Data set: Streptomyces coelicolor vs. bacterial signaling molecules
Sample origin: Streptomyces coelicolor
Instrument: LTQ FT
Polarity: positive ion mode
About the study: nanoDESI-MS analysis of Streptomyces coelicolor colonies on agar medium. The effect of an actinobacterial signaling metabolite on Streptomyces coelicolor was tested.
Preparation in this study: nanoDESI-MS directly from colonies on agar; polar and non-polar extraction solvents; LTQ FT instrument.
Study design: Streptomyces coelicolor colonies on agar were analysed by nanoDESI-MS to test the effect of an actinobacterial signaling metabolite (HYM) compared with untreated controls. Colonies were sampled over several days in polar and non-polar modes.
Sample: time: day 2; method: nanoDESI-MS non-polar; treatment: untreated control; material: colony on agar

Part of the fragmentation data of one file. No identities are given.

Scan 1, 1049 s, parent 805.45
strong (>30%): 527.27
medium (5-30%): 528.33 786.28 787.37 788.50 790.86
weak (<5%): 788.00

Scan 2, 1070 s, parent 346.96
strong (>30%): 166.02 215.07 328.17 329.05
medium (5-30%): 117.96 129.09 147.14 199.02 213.10 216.13 227.08 228.14 229.12 330.24 336.66 337.20 337.90 338.69

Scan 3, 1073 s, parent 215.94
strong (>30%): 69.85 115.95
medium (5-30%): 116.99 168.93 197.07 198.07 199.09
weak (<5%): 70.96 71.91

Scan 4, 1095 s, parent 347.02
strong (>30%): 166.02 215.02 328.17 329.18
medium (5-30%): 128.99 147.06 199.01 213.00 227.09 228.13 229.13 256.66 257.17 282.03 330.23 337.23 338.08 338.78

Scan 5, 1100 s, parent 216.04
strong (>30%): 69.84 115.89
medium (5-30%): 168.98 197.03
weak (<5%): 71.93 186.98 197.95

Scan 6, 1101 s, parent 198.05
strong (>30%): 169.09
medium (5-30%): 69.99 83.83 142.18 142.95 151.96 154.95 162.06 170.04 171.11 179.09 180.04 181.12
weak (<5%): 111.87 126.87 139.14 140.86 167.14

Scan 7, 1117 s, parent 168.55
strong (>30%): 119.92 120.94 121.94 150.92
medium (5-30%): 69.78 76.84 94.97 124.01 126.97 141.04 150.00 152.04
weak (<5%): 123.14 125.04 139.01 140.09 158.53

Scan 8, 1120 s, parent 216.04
strong (>30%): 69.91 115.87
medium (5-30%): 169.12 197.08 198.95
weak (<5%): 72.04 116.96 170.16 185.02 198.04

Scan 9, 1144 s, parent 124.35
strong (>30%): 71.89
medium (5-30%): 82.96 96.00 106.00 106.95 114.45
weak (<5%): 80.91

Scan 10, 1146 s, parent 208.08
strong (>30%): 165.96 181.13 188.97 189.98 192.07
medium (5-30%): 84.01 125.02 136.05 153.04 161.11 162.05 163.04 164.05 165.02 178.94 180.09 191.09 198.79

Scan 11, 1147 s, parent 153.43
strong (>30%): 126.01 135.01 136.02
medium (5-30%): 94.97 107.02 108.88 110.96 111.96 122.96 124.97 129.67 144.04
weak (<5%): 69.95 96.95 107.87 109.78 122.05

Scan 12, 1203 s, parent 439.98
strong (>30%): 211.05 229.08 244.06 324.19 326.15
medium (5-30%): 183.04 212.06 213.04 230.06 325.19 327.11 421.21 422.22
weak (<5%): 308.16 311.21 342.16 423.29

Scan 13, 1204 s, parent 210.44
strong (>30%): 181.09 182.09 183.10 191.92 193.06
medium (5-30%): 69.93 84.04 95.96 124.96 126.00 136.02 164.09 165.00 166.08 167.12 169.03 194.09
weak (<5%): 155.10

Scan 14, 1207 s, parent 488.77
strong (>30%): 244.02
medium (5-30%): 245.09 341.07 342.18 470.18 471.27
weak (<5%): 147.02 217.10 227.08 279.19 374.19

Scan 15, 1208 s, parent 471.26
strong (>30%): 227.24 324.18 442.24 443.23 452.33 453.18
medium (5-30%): 195.22 226.22 245.07 323.16 342.23 360.16 399.28 401.09 402.27 422.12 426.34 454.27

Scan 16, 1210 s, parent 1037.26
strong (>30%): 1018.45 1019.41
medium (5-30%): 747.82 859.36 926.64 978.11 983.87 1002.36 1016.50 1020.66 1022.09
weak (<5%): 696.55 938.27 949.18 968.27 1014.82

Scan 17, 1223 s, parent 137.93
strong (>30%): 72.00 80.83 94.91 108.91 120.02 120.99
medium (5-30%): 56.88 81.93 94.05 96.03 110.00 118.93
weak (<5%): 70.62 93.01 116.38

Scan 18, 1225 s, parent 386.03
strong (>30%): 203.09 205.07 215.03 268.12 367.14 368.14 376.05
medium (5-30%): 187.09 204.06 229.17 249.15 250.08 254.13 286.19 310.20 325.09 369.27 376.94

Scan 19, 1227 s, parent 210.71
strong (>30%): 168.92 183.03 191.99 192.99
medium (5-30%): 69.96 85.96 95.95 150.14 163.95 166.03 167.13 182.08 194.02 200.61
weak (<5%): 127.01 138.99 155.23 165.00

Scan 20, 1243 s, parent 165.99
strong (>30%): 120.13
medium (5-30%): 119.13 146.91 148.90
weak (<5%): 122.91 147.91

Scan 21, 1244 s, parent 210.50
strong (>30%): 168.96 182.09 183.01 192.06 192.99
medium (5-30%): 69.96 85.96 96.02 126.13 149.99 155.05 164.14 165.01 166.13 167.06 168.00 181.07 193.97

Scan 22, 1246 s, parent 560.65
strong (>30%): 217.04 245.03 392.15 470.24 541.22 542.17 543.24
medium (5-30%): 244.10 316.25 342.18 393.31 428.29 430.25 446.23 456.25 461.19 544.36 550.32

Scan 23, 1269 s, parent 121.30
strong (>30%): 73.92 74.91 92.87 101.83 102.92
medium (5-30%): 90.95 94.01
weak (<5%): 80.91 103.95

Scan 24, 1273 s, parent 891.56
strong (>30%): 553.41
medium (5-30%): 383.37 384.18 627.45 628.44 759.23 860.41 872.50
weak (<5%): 764.27 831.27 871.09 874.27
